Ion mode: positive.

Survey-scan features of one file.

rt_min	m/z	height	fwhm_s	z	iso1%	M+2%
9.45	140.995	8.5e1	3	-	-	-
9.45	182.964	6.6e1	18	-	-	-
9.45	133.976	6.4e1	18	-	-	-
9.45	186.982	6.2e1	7	-	-	-
9.45	114.956	5.0e1	4	-	-	-
9.49	133.931	3.9e1	121	-	-	-
9.50	141.985	3.4e1	3	-	-	-
9.50	153.960	3.3e1	5	-	-	-
9.51	158.965	6.0e1	8	-	-	-
9.52	140.989	1.0e2	5	-	-	-
9.56	137.965	6.4e1	51	-	-	-
9.56	622.274	4.2e1	4	1	61	20
9.56	135.971	3.4e1	14	-	-	-
9.57	186.979	7.0e1	11	-	-	-
9.57	655.285	3.0e1	8	-	-	-
9.58	182.962	6.4e1	32	-	-	-
9.61	112.518	3.4e1	12	-	-	-
9.65	141.985	3.3e1	9	-	-	-
9.66	101.069	4.2e1	10	-	-	-
9.67	100.959	4.2e1	8	-	-	-
9.68	210.193	4.2e1	7	-	-	-
9.68	142.991	4.0e1	16	-	-	-
9.69	464.673	4.9e1	22	-	-	-
9.71	133.976	5.3e1	20	-	-	-
9.72	153.129	4.9e1	16	-	-	-
9.72	622.277	7.3e1	25	-	-	-
9.74	621.274	8.4e1	22	-	-	-
9.74	191.180	4.8e1	13	-	-	-
9.74	133.977	4.6e1	7	-	-	-
9.76	928.371	3.1e1	8	-	-	-
9.77	154.970	5.6e1	8	-	-	-
9.79	113.963	4.5e1	6	-	-	-
9.79	210.194	4.2e1	13	-	-	-
9.79	114.958	4.2e1	18	-	-	-
9.81	133.931	4.3e1	13	-	-	-
9.83	243.887	5.7e1	20	-	-	-
9.83	316.281	4.9e1	6	-	-	-
9.83	186.000	3.8e1	8	-	-	-
9.85	101.072	4.5e1	46	-	-	-
9.85	100.956	4.3e1	8	-	-	-
9.86	158.963	4.3e1	9	-	-	-
9.88	140.995	7.7e1	6	-	-	-
9.88	177.053	4.5e1	4	-	-	-
9.88	142.993	3.7e1	11	-	-	-
9.89	318.302	4.0e1	7	-	-	-
9.90	116.963	3.5e1	11	-	-	-
9.91	415.211	3.6e1	12	-	-	-
9.91	111.116	3.1e1	4	-	-	-
9.93	297.240	4.3e1	3	-	-	-
9.98	101.070	4.3e1	22	-	-	-
9.99	154.966	5.4e1	9	-	-	-
9.99	142.991	4.4e1	12	-	-	-
10.00	114.959	3.7e1	17	-	-	-
10.00	111.118	5.7e1	14	-	-	-
10.00	154.969	4.9e1	9	-	-	-
10.01	346.293	9.6e1	24	1	26	-
10.01	121.102	3.6e1	12	-	-	-
10.02	297.242	8.4e1	24	-	-	-
10.02	162.990	5.4e1	22	-	-	-
10.02	100.959	3.7e1	15	-	-	-
10.02	107.086	3.2e1	7	-	-	-
10.03	338.237	9.2e1	13	-	-	-
10.03	186.980	7.7e1	46	-	-	-
10.03	332.277	5.2e1	19	-	-	-
10.04	153.127	4.9e1	11	-	-	-
10.05	135.117	1.3e2	28	-	-	-
10.05	621.271	4.4e1	2	-	-	-
10.05	192.183	3.3e1	26	-	-	-
10.05	149.133	3.2e1	20	-	-	-
10.05	353.209	1.2e2	20	-	-	-
10.05	199.171	4.0e1	12	-	-	-
10.05	373.165	3.3e1	8	-	-	-
10.07	111.520	6.0e1	4	-	-	-
10.07	182.961	5.5e1	4	-	-	-
10.07	417.178	5.4e1	19	-	-	-
10.08	101.009	8.7e1	468	-	-	-
10.08	297.081	3.0e1	6	-	-	-
10.11	397.232	4.9e1	9	-	-	-
10.11	1045.061	3.0e1	9	-	-	-
10.12	390.320	4.8e1	9	-	-	-
10.12	142.988	4.1e1	8	-	-	-
10.13	621.274	5.4e1	24	-	-	-
10.13	354.214	3.2e1	4	-	-	-
10.13	382.270	3.1e1	5	-	-	-
10.15	140.992	1.1e2	12	-	-	-
10.15	153.128	4.3e1	13	-	-	-
10.15	415.204	3.4e1	8	-	-	-
10.16	158.961	4.3e1	7	-	-	-
10.16	245.882	3.9e1	9	-	-	-
10.17	297.084	3.2e1	13	-	-	-
10.18	100.958	3.5e1	9	-	-	-
10.20	133.932	3.6e1	24	-	-	-
10.21	382.264	3.6e1	5	-	-	-
10.21	622.280	3.4e1	4	-	-	-
10.21	135.971	3.1e1	23	-	-	-
10.21	518.324	3.0e1	5	-	-	-
10.22	376.306	6.3e1	5	-	-	-
10.22	316.320	4.0e1	4	-	-	-
10.22	332.280	3.8e1	14	-	-	-
10.23	182.962	7.1e1	18	-	-	-
